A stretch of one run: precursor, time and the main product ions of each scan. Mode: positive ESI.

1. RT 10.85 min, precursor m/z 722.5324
dominant, > 30 %: [81.0312 / 117.0921 / 157.1222 / 233.1757 / 305.8761 / 325.2209 / 389.2517 / 409.7712 / 438.2892 / 447.2935 / 467.3093 / 496.3348 / 621.4177 / 679.4606]

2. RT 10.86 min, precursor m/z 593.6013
dominant, > 30 %: [309.3253 / 310.3109 / 593.5993]
intermediate, 10–30 %: [311.3171 / 327.3361]
minor, ≤ 10 %: [200.9576 / 226.9548 / 230.7960 / 242.9312 / 283.2922 / 365.1361 / 379.8590 / 423.1011 / 591.4926]

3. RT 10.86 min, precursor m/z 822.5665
dominant, > 30 %: [822.5703]
intermediate, 10–30 %: [820.5831 / 820.9207]
minor, ≤ 10 %: [117.0952 / 175.1364 / 265.8749 / 438.7964 / 467.3160 / 615.5790 / 725.8261 / 726.1812 / 802.8871 / 819.8849 / 820.2442]

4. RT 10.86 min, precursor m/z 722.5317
dominant, > 30 %: [117.0909 / 175.1333 / 247.8307 / 389.2540 / 438.2955 / 447.2941 / 467.3090 / 467.8155 / 505.3365 / 525.3561 / 563.3757 / 621.4199 / 679.4674 / 685.4312]

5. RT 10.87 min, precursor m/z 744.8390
dominant, > 30 %: [725.4957 / 725.8294 / 726.1588 / 744.8334]
intermediate, 10–30 %: [87.0419 / 726.5039 / 726.8500 / 742.5129 / 742.8487 / 743.1815]
minor, ≤ 10 %: [235.1094 / 272.1537 / 428.0847 / 741.4760]

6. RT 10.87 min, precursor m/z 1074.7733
dominant, > 30 %: [1074.7766]
intermediate, 10–30 %: [157.1232 / 175.1340 / 447.3024 / 505.3308 / 679.4599 / 737.4897 / 738.4812 / 795.5413 / 796.5604 / 853.5611 / 911.5867 / 911.6259 / 1071.7874]

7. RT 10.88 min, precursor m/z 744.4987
dominant, > 30 %: [725.4925 / 725.8394 / 726.1624 / 744.4998]
intermediate, 10–30 %: [726.5052 / 742.8562]
minor, ≤ 10 %: [87.0403 / 233.1791 / 701.4827 / 714.5311 / 726.8240 / 740.4886 / 741.5042 / 742.5203]

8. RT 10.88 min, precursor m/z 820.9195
dominant, > 30 %: [87.0440 / 233.1711 / 496.3242 / 554.3816 / 725.4940 / 820.9127]
intermediate, 10–30 %: [117.0910 / 380.2441 / 563.3908 / 641.9339 / 728.4841 / 802.5852 / 817.5619 / 818.9315]

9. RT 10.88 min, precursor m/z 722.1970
dominant, > 30 %: [117.0917 / 267.1785 / 305.8737 / 325.2206 / 380.2495 / 389.2493 / 409.2673 / 438.2882 / 438.7913 / 447.2948 / 467.3068 / 496.3314 / 621.4164 / 679.4616]

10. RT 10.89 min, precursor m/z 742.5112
dominant, > 30 %: [87.0428 / 200.1207 / 503.3119 / 615.5911 / 654.4418 / 724.8217 / 725.4911 / 725.8360 / 738.8239 / 739.0137 / 740.1584 / 742.5040]
intermediate, 10–30 %: [268.9664 / 632.4427]

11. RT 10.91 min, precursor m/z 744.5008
dominant, > 30 %: [725.4976 / 725.8322 / 744.4995]
intermediate, 10–30 %: [726.1667 / 726.4999 / 742.5084 / 742.8436]
minor, ≤ 10 %: [117.0906 / 258.1658 / 337.1085 / 365.1401 / 725.7195 / 740.8573 / 741.1762]

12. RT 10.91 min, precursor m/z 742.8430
dominant, > 30 %: [87.0436 / 725.4963 / 725.8295 / 726.1711 / 742.8469]
intermediate, 10–30 %: [88.0477 / 316.2068 / 493.6746 / 596.3901 / 739.0219 / 739.5994 / 740.1088 / 740.1910 / 741.1724]

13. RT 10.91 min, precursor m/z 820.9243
dominant, > 30 %: [117.0917 / 795.5530 / 819.2755 / 820.9149]
intermediate, 10–30 %: [215.1478 / 235.1660 / 267.1780 / 383.2757 / 467.8075 / 505.3406 / 640.9269 / 725.4949 / 818.8753 / 818.9275]

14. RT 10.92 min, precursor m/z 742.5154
dominant, > 30 %: [742.5098]
intermediate, 10–30 %: [81.0291 / 87.0426 / 101.0960 / 203.1252 / 258.1723 / 261.1702 / 725.4962 / 725.8309 / 726.1874 / 738.5239 / 739.4799 / 740.4478 / 740.8519]

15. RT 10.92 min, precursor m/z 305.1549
dominant, > 30 %: [212.2387 / 305.1548]
minor, ≤ 10 %: [80.9495 / 91.0576 / 113.0627 / 118.9645 / 159.1043 / 213.2452 / 236.9996 / 238.1098 / 260.8980 / 263.0052 / 279.1567 / 303.1030]

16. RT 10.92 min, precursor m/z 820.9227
dominant, > 30 %: [87.0447 / 267.1812 / 505.3258 / 583.3911 / 737.5171 / 820.9176]
intermediate, 10–30 %: [117.0911 / 158.9643 / 226.9557 / 467.3053 / 554.8796 / 615.5626 / 679.4656 / 817.2145]

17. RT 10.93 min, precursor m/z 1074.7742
dominant, > 30 %: [157.1015 / 563.3937 / 795.5551 / 969.6833 / 1074.7719]
intermediate, 10–30 %: [175.1357 / 389.2525 / 429.2879 / 447.2980 / 505.3409 / 564.3907 / 621.4139 / 679.4745 / 853.5779]

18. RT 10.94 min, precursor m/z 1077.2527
dominant, > 30 %: [1077.2533]
intermediate, 10–30 %: [1075.2720]
minor, ≤ 10 %: [117.0922 / 447.2942 / 564.3960 / 621.4274 / 737.5012 / 795.5504 / 853.5862 / 969.6800 / 1027.6968 / 1074.2698 / 1074.7493 / 1074.7853]

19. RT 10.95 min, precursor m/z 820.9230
dominant, > 30 %: [817.1869 / 820.9298]
intermediate, 10–30 %: [117.0900 / 175.1342 / 233.1773 / 409.2719 / 583.3875 / 612.4158 / 621.4255 / 719.4888 / 737.4995 / 817.5281 / 818.5849 / 818.9296]

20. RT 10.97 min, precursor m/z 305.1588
dominant, > 30 %: [305.1575]
minor, ≤ 10 %: [80.9459 / 90.9814 / 91.0521 / 163.0679 / 175.0316 / 212.2338 / 219.0571 / 231.0633 / 280.8445 / 303.1046 / 303.1365]

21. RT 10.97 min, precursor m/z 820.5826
dominant, > 30 %: [820.5773]
intermediate, 10–30 %: [117.0901 / 389.2525 / 496.3299 / 496.8384 / 583.8962 / 641.4376 / 679.4502 / 725.8314 / 737.5101 / 738.5089 / 795.5382 / 816.5541 / 817.0521]

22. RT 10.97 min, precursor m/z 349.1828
dominant, > 30 %: [349.1822]
minor, ≤ 10 %: [148.0805 / 154.9761 / 168.0751 / 187.8985 / 212.2361 / 213.0138 / 213.1049 / 216.9317 / 223.0158 / 241.0220 / 280.9859 / 333.1715 / 347.2022]

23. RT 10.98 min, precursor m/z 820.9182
dominant, > 30 %: [467.3045 / 818.9290 / 820.9174]
intermediate, 10–30 %: [186.1250 / 325.2137 / 438.2917 / 496.3302 / 525.3479 / 525.7596 / 563.3831 / 583.3870 / 679.4588 / 725.4840 / 795.5462]

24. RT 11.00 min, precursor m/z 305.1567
dominant, > 30 %: [305.1594]
minor, ≤ 10 %: [90.9750 / 98.9205 / 113.0583 / 138.9069 / 148.9354 / 162.9071 / 179.0704 / 210.0890 / 238.9552 / 261.0960 / 264.9594 / 265.9878 / 303.1533]

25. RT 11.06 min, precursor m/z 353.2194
dominant, > 30 %: [230.1412]
intermediate, 10–30 %: [124.0869 / 148.0911 / 189.1211 / 231.1443]
minor, ≤ 10 %: [149.0630 / 164.9321 / 197.0115 / 246.9233 / 288.8559 / 288.9290 / 313.1918 / 332.3703 / 349.8342]

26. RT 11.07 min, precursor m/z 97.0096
dominant, > 30 %: [97.0102]
intermediate, 10–30 %: [94.0139]
minor, ≤ 10 %: [88.0039]

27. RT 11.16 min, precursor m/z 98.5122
dominant, > 30 %: [87.0045 / 96.0091]
minor, ≤ 10 %: [76.9998 / 77.9987 / 78.9988 / 80.9722 / 88.0041 / 90.9463 / 95.0097 / 95.9005 / 97.0073]

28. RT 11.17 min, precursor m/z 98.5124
dominant, > 30 %: [87.0046 / 96.0095]
intermediate, 10–30 %: [97.0087]
minor, ≤ 10 %: [78.0001 / 80.9746 / 82.9977 / 86.0062 / 88.0051 / 90.9481 / 95.0132]

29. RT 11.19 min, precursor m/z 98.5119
dominant, > 30 %: [87.0049 / 96.0098 / 97.0097]
intermediate, 10–30 %: [90.9449]
minor, ≤ 10 %: [77.9983 / 79.9873 / 80.9730 / 82.9970 / 86.9383 / 86.9756 / 88.0051]

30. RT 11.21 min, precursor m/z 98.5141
dominant, > 30 %: [87.0043 / 96.0098]
intermediate, 10–30 %: [97.0113]
minor, ≤ 10 %: [77.0020 / 77.9955 / 79.0000 / 82.9953 / 88.0053 / 90.9466 / 95.0104 / 96.9908]

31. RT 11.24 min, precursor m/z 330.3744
dominant, > 30 %: [149.0598]
intermediate, 10–30 %: [268.8929 / 282.8828]
minor, ≤ 10 %: [105.0324 / 188.9249 / 208.8854 / 246.8606 / 250.8745 / 257.8709 / 264.8690 / 266.8923 / 291.9026 / 294.8885 / 296.8672]

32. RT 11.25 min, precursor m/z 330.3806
dominant, > 30 %: [149.0597]
intermediate, 10–30 %: [264.8734 / 268.8897 / 282.8857]
minor, ≤ 10 %: [150.0635 / 208.8840 / 250.8805 / 281.9354 / 284.8920 / 286.9108 / 291.0588 / 296.8652 / 299.0218 / 303.9099]

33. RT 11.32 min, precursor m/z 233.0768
dominant, > 30 %: [188.9256 / 210.9358 / 211.9399 / 233.0799]
intermediate, 10–30 %: [170.9173 / 193.9332 / 209.9439 / 215.0307 / 217.9525]
minor, ≤ 10 %: [191.9708 / 200.9297 / 200.9862 / 209.0309 / 211.1220]

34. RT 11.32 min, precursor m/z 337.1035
dominant, > 30 %: [337.1057]
intermediate, 10–30 %: [312.8414 / 330.8472]
minor, ≤ 10 %: [98.9836 / 232.8702 / 240.8916 / 242.8625 / 250.8802 / 267.8893 / 270.8943 / 300.8947 / 301.8578 / 308.8813 / 332.8289]

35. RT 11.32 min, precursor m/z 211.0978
dominant, > 30 %: [149.0591]
intermediate, 10–30 %: [105.0303 / 188.9228]
minor, ≤ 10 %: [149.0317 / 150.0544 / 168.9622 / 170.9144 / 179.9401 / 186.9477 / 187.9330 / 193.9191 / 201.9235 / 204.9780 / 205.9444]

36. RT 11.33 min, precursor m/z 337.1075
dominant, > 30 %: [337.1048]
intermediate, 10–30 %: [330.8476]
minor, ≤ 10 %: [98.9836 / 105.0347 / 216.8915 / 242.8629 / 293.9100 / 294.8269 / 302.2083 / 311.0541 / 312.8394 / 314.8745 / 318.2060 / 332.8420]

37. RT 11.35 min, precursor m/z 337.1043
dominant, > 30 %: [337.1040]
intermediate, 10–30 %: [330.8481]
minor, ≤ 10 %: [98.9837 / 250.8800 / 266.9281 / 268.8917 / 270.8970 / 275.8808 / 304.8932 / 312.8351 / 314.8742 / 318.8640 / 323.8349 / 332.8899]

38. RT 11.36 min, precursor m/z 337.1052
dominant, > 30 %: [337.1047]
intermediate, 10–30 %: [330.8463]
minor, ≤ 10 %: [98.9826 / 232.8711 / 250.8801 / 268.8912 / 285.8966 / 303.8671 / 307.8873 / 310.9126 / 311.0535 / 312.8300 / 314.8772 / 331.8372]

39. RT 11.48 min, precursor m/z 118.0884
dominant, > 30 %: [118.0878]
intermediate, 10–30 %: [94.9444]
minor, ≤ 10 %: [108.9588]

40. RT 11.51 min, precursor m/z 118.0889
dominant, > 30 %: [118.0857]
minor, ≤ 10 %: [104.0330 / 108.0154 / 116.0172]

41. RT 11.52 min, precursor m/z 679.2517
dominant, > 30 %: [337.1053 / 365.1336]
intermediate, 10–30 %: [366.1470 / 367.1484 / 512.2404 / 526.7239 / 568.7112 / 610.3076 / 613.6871 / 633.5688 / 645.5245 / 657.8305 / 666.5624]
minor, ≤ 10 %: [518.6721]

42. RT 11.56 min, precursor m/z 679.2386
dominant, > 30 %: [365.1358]
intermediate, 10–30 %: [337.1089 / 366.1419]
minor, ≤ 10 %: [323.8134 / 363.1698 / 394.8344 / 463.8899 / 467.0187 / 470.0122 / 490.7313 / 524.7036 / 540.9137 / 562.3199 / 610.2985]

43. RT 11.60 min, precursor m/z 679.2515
dominant, > 30 %: [365.1371]
intermediate, 10–30 %: [337.1080]
minor, ≤ 10 %: [105.0308 / 337.0379 / 338.1027 / 365.0945 / 366.1394 / 514.4181 / 525.7057 / 529.7430 / 537.9034 / 597.8557 / 609.7348 / 611.8213]

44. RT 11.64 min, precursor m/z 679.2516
dominant, > 30 %: [337.1032 / 365.1335]
intermediate, 10–30 %: [366.1361 / 627.1695]
minor, ≤ 10 %: [282.9896 / 322.8905 / 365.7659 / 388.8319 / 428.3030 / 572.9197 / 581.3409 / 583.8666 / 584.7894 / 636.7865]

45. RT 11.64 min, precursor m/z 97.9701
dominant, > 30 %: [80.9775 / 87.0079 / 96.0111]
intermediate, 10–30 %: [74.9384 / 95.0115 / 97.9676]

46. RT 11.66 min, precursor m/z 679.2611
dominant, > 30 %: [337.1025 / 365.1337]
intermediate, 10–30 %: [338.0986 / 366.1409 / 624.1785]
minor, ≤ 10 %: [98.8854 / 149.0478 / 163.0750 / 361.3349 / 462.2109 / 486.7747 / 609.8397 / 613.1487 / 632.9688]

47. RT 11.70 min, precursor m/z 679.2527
dominant, > 30 %: [365.1357]
intermediate, 10–30 %: [337.1063 / 366.1387]
minor, ≤ 10 %: [112.0439 / 261.9100 / 338.1011 / 364.9099 / 367.1436 / 504.7196 / 577.4953 / 611.7513 / 631.9677 / 633.6695 / 643.6308]

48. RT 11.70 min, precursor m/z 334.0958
dominant, > 30 %: [149.0599]
intermediate, 10–30 %: [150.0623]
minor, ≤ 10 %: [105.0317 / 268.8837 / 334.0980]

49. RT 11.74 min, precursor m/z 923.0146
dominant, > 30 %: [677.9757 / 789.9913 / 923.0121]
intermediate, 10–30 %: [247.9298 / 250.9120 / 321.9300 / 565.9709]
minor, ≤ 10 %: [245.9341 / 319.9297 / 342.9147 / 431.9477 / 433.9431 / 543.9607 / 657.9828]

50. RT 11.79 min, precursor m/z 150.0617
dominant, > 30 %: [105.0322 / 150.0634]
minor, ≤ 10 %: [77.0415 / 90.9006 / 105.9527 / 109.0666 / 116.9643 / 122.0195 / 126.1592 / 128.0230 / 130.9705 / 140.9504 / 144.9826 / 146.0365]

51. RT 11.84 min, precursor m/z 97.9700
dominant, > 30 %: [87.0031 / 96.0121]
intermediate, 10–30 %: [88.9532 / 97.9685]

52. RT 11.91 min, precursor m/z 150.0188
dominant, > 30 %: [105.0338]
intermediate, 10–30 %: [93.0575 / 99.0038 / 106.0367]
minor, ≤ 10 %: [102.9663 / 119.0596 / 123.9682 / 125.9545 / 130.9460 / 139.9782]

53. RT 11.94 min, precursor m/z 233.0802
dominant, > 30 %: [233.0783]
intermediate, 10–30 %: [209.0662]
minor, ≤ 10 %: [98.9903 / 105.0323 / 155.0634 / 160.9937 / 179.0812 / 188.9283 / 193.9262 / 195.9224 / 197.0181 / 199.1030 / 209.9470 / 230.0691]

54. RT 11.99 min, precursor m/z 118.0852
dominant, > 30 %: [118.0857]
intermediate, 10–30 %: [76.9315]
minor, ≤ 10 %: [90.9499 / 93.0725 / 100.9503]

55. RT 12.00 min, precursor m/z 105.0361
dominant, > 30 %: [105.0348]
intermediate, 10–30 %: [95.0515]
minor, ≤ 10 %: [77.0376 / 95.9503]

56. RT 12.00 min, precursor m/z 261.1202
dominant, > 30 %: [112.9657 / 147.1262 / 163.0672 / 165.1296 / 179.0023 / 190.9592 / 193.0433 / 218.1229 / 224.9544 / 233.9187 / 255.0152]

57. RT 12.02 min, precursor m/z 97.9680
dominant, > 30 %: [87.0057 / 96.0120]

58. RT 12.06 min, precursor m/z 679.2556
dominant, > 30 %: [337.1064 / 365.1358]
intermediate, 10–30 %: [336.4146 / 366.1384 / 460.3013 / 467.7313]
minor, ≤ 10 %: [227.0975 / 338.1056 / 495.3430 / 546.7838 / 570.0497 / 580.5897 / 605.5128 / 620.2437]

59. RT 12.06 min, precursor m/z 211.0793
dominant, > 30 %: [149.0593]
intermediate, 10–30 %: [105.0321 / 188.9240]
minor, ≤ 10 %: [84.9573 / 85.1018 / 118.9183 / 134.1107 / 149.0212 / 150.0589 / 170.9137 / 186.9688 / 190.9353 / 190.9734 / 196.9219]

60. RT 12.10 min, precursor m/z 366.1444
dominant, > 30 %: [154.9401 / 163.0731 / 164.9900 / 175.0215 / 272.9835 / 285.8929 / 291.0352 / 293.9388 / 299.0068 / 301.8561 / 309.8483 / 323.8086 / 325.0180 / 328.8003]

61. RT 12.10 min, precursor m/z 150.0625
dominant, > 30 %: [105.0330 / 150.0646]
intermediate, 10–30 %: [77.0398 / 95.0474 / 104.0087 / 106.0381 / 126.0401 / 126.9717]
minor, ≤ 10 %: [89.0568 / 90.9043 / 105.1394 / 113.9631 / 122.0060]

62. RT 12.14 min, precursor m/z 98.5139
dominant, > 30 %: [87.0053 / 96.0093]
intermediate, 10–30 %: [78.0000 / 88.0036]
minor, ≤ 10 %: [80.9711]

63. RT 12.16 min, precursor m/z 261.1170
dominant, > 30 %: [81.9781 / 163.0711 / 166.0881 / 179.0032 / 183.0686 / 203.9247 / 215.0269 / 227.1260 / 230.0797 / 230.9589 / 238.8693 / 243.0328 / 244.8876 / 255.0171]

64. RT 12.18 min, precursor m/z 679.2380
dominant, > 30 %: [337.1054 / 365.1362 / 366.1407]
intermediate, 10–30 %: [105.0338 / 337.0617 / 338.1041 / 366.0960 / 643.9661]
minor, ≤ 10 %: [365.0868 / 431.3857 / 486.9452 / 524.6631 / 524.8992 / 674.1662]

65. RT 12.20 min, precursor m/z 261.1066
dominant, > 30 %: [261.1097]
minor, ≤ 10 %: [102.9695 / 105.0333 / 200.9722 / 202.0659 / 204.9032 / 204.9446 / 205.0168 / 214.9320 / 237.9590 / 241.8779 / 242.9468 / 243.0384 / 246.9200]

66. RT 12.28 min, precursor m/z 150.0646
dominant, > 30 %: [105.0330 / 150.0637]
intermediate, 10–30 %: [106.0378]
minor, ≤ 10 %: [88.0145 / 96.0417 / 101.0193 / 105.0096 / 126.9708]

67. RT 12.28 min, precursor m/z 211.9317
dominant, > 30 %: [105.0325 / 149.0598]
intermediate, 10–30 %: [150.0623]
minor, ≤ 10 %: [83.0850 / 84.9586 / 89.0582 / 154.9764 / 172.9339 / 193.9359 / 197.0157 / 210.1465 / 211.9353]

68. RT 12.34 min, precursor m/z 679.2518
dominant, > 30 %: [337.1070 / 365.1347 / 366.1399]
intermediate, 10–30 %: [105.0342 / 338.1074]
minor, ≤ 10 %: [200.0499 / 337.0394 / 339.1020 / 367.1418 / 375.0588 / 429.7655 / 467.7969 / 533.9803 / 626.9506]

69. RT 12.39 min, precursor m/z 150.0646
dominant, > 30 %: [105.0324 / 150.0637]
intermediate, 10–30 %: [106.0380]
minor, ≤ 10 %: [95.0483 / 131.9780 / 136.9326]

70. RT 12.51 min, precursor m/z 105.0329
dominant, > 30 %: [105.0338]
intermediate, 10–30 %: [77.0389]
minor, ≤ 10 %: [102.5164]

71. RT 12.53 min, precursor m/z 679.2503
dominant, > 30 %: [337.1045 / 365.1385]
intermediate, 10–30 %: [338.1032 / 366.1396 / 388.8482 / 670.8839]
minor, ≤ 10 %: [149.0573 / 348.6760 / 368.1433 / 407.8219 / 547.5479 / 547.7027 / 629.9305 / 638.4695]

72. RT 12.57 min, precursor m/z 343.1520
dominant, > 30 %: [163.0745]
intermediate, 10–30 %: [105.0324 / 164.0820]
minor, ≤ 10 %: [77.0375 / 165.0787 / 178.8667 / 212.9879 / 255.0278 / 259.0830 / 263.0920 / 278.8783 / 299.9837 / 309.8901 / 324.8604]

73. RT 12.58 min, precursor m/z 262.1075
dominant, > 30 %: [99.0806 / 105.0327 / 168.9287 / 195.0092 / 207.0159 / 220.0407 / 236.9202 / 237.9830 / 238.9982 / 249.9865 / 260.0999]

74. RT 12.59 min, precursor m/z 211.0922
dominant, > 30 %: [105.0331 / 149.0591]
intermediate, 10–30 %: [149.0326 / 150.0632]
minor, ≤ 10 %: [81.0699 / 95.0531 / 107.0497 / 123.0452 / 143.0140 / 144.9959 / 167.0789 / 175.1559 / 178.9855 / 188.9236]

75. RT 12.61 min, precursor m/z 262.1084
dominant, > 30 %: [97.0662 / 150.9882 / 184.9429 / 194.9721 / 197.0059 / 203.0747 / 219.0370 / 226.0016 / 238.8820 / 238.9273 / 238.9984 / 247.9433 / 256.9374]

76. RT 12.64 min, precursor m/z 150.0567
dominant, > 30 %: [105.0333]
intermediate, 10–30 %: [106.0349 / 122.0174 / 128.0216 / 138.0515]
minor, ≤ 10 %: [77.0401 / 106.0176 / 132.0069]

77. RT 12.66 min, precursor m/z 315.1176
dominant, > 30 %: [149.0595]
intermediate, 10–30 %: [105.0347 / 150.0633]

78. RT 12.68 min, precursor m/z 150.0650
dominant, > 30 %: [105.0331 / 106.0370 / 150.0630]
intermediate, 10–30 %: [95.0549 / 132.0022]
minor, ≤ 10 %: [98.9979 / 107.0177 / 122.0196 / 126.9970 / 130.9635 / 144.9808]

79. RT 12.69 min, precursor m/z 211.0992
dominant, > 30 %: [105.0339 / 149.0592]
intermediate, 10–30 %: [150.0642]
minor, ≤ 10 %: [77.0402 / 106.0374 / 135.1198 / 149.0284 / 153.0946 / 161.8508 / 173.9549 / 186.9308 / 193.1228 / 193.9358 / 194.1188]

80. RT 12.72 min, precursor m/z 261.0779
dominant, > 30 %: [84.9595 / 95.0882 / 105.0358 / 118.9207 / 179.0029 / 188.9551 / 191.0569 / 201.9049 / 236.9250 / 238.9297 / 244.1749 / 244.8825 / 247.0891]

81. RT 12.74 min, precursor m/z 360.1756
dominant, > 30 %: [163.0756]
intermediate, 10–30 %: [105.0305 / 164.0786]
minor, ≤ 10 %: [163.0345 / 163.1048 / 165.0955 / 182.9730 / 197.0171 / 267.8785 / 297.8430 / 303.3511 / 344.2410 / 355.8723 / 358.3498]

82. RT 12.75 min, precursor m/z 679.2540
dominant, > 30 %: [337.1062 / 365.1365]
intermediate, 10–30 %: [338.1023 / 366.1458]
minor, ≤ 10 %: [337.9785 / 364.8633 / 366.1075 / 375.3405 / 388.9071 / 517.0195 / 541.5253 / 577.1816 / 637.4507 / 652.3746]

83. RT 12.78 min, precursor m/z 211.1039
dominant, > 30 %: [149.0612]
intermediate, 10–30 %: [105.0319 / 150.0640]
minor, ≤ 10 %: [77.0391 / 84.9587 / 89.0586 / 133.0878 / 134.0119 / 153.0883 / 170.9150 / 181.9570 / 186.9606 / 204.9412 / 205.9731]

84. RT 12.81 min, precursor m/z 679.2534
dominant, > 30 %: [337.1055 / 365.1342]
intermediate, 10–30 %: [366.1380]
minor, ≤ 10 %: [170.0570 / 338.1105 / 339.3898 / 343.1600 / 367.1334 / 373.0397 / 459.9327 / 490.9861 / 523.3295 / 577.9140 / 587.6552]

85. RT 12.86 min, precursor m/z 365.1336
dominant, > 30 %: [365.1377]
minor, ≤ 10 %: [149.0542 / 169.9896 / 241.9198 / 242.9865 / 278.8951 / 282.8652 / 282.9264 / 299.0336 / 310.6746 / 318.3488 / 318.8657 / 331.0555 / 337.3181]

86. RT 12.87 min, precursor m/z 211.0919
dominant, > 30 %: [105.0340 / 149.0598]
intermediate, 10–30 %: [150.0653]
minor, ≤ 10 %: [81.0720 / 95.0447 / 151.1169 / 154.0732 / 192.1029 / 193.9127 / 199.0441 / 200.0247 / 203.0425 / 204.9759]

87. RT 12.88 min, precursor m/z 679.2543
dominant, > 30 %: [337.1073 / 365.1382]
intermediate, 10–30 %: [366.1369]
minor, ≤ 10 %: [163.0744 / 318.9719 / 337.8649 / 338.0997 / 365.0719 / 367.1401 / 442.0292 / 460.9413 / 508.7754 / 522.8149 / 553.8916]

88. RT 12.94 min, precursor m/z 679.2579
dominant, > 30 %: [337.1077 / 365.1368]
intermediate, 10–30 %: [338.1082 / 366.1335]
minor, ≤ 10 %: [365.0894 / 433.6982 / 461.4633 / 510.8195 / 539.3332 / 572.5380 / 578.7703 / 598.8055 / 612.4120 / 654.6952]

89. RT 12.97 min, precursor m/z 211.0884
dominant, > 30 %: [105.0326 / 149.0609]
intermediate, 10–30 %: [150.0644]
minor, ≤ 10 %: [84.0523 / 95.0481 / 106.0364 / 133.0997 / 134.9950 / 143.9982 / 150.0893 / 156.9754 / 193.1170 / 204.9786]

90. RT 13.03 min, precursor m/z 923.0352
dominant, > 30 %: [565.9634 / 677.9742 / 789.9902]
intermediate, 10–30 %: [229.9211 / 245.9390 / 247.9327 / 321.9318 / 453.9489 / 678.9786 / 790.9902]
minor, ≤ 10 %: [433.9461 / 566.9486 / 657.9685 / 678.9437]

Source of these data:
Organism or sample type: Homo sapiens
Acquired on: maXis
Preparation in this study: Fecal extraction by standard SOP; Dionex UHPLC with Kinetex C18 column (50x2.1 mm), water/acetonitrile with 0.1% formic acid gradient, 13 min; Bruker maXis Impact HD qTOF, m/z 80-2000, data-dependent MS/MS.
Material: feces
Study: Danone fermentation study
Keywords: fecal, fermentation, fermented foods
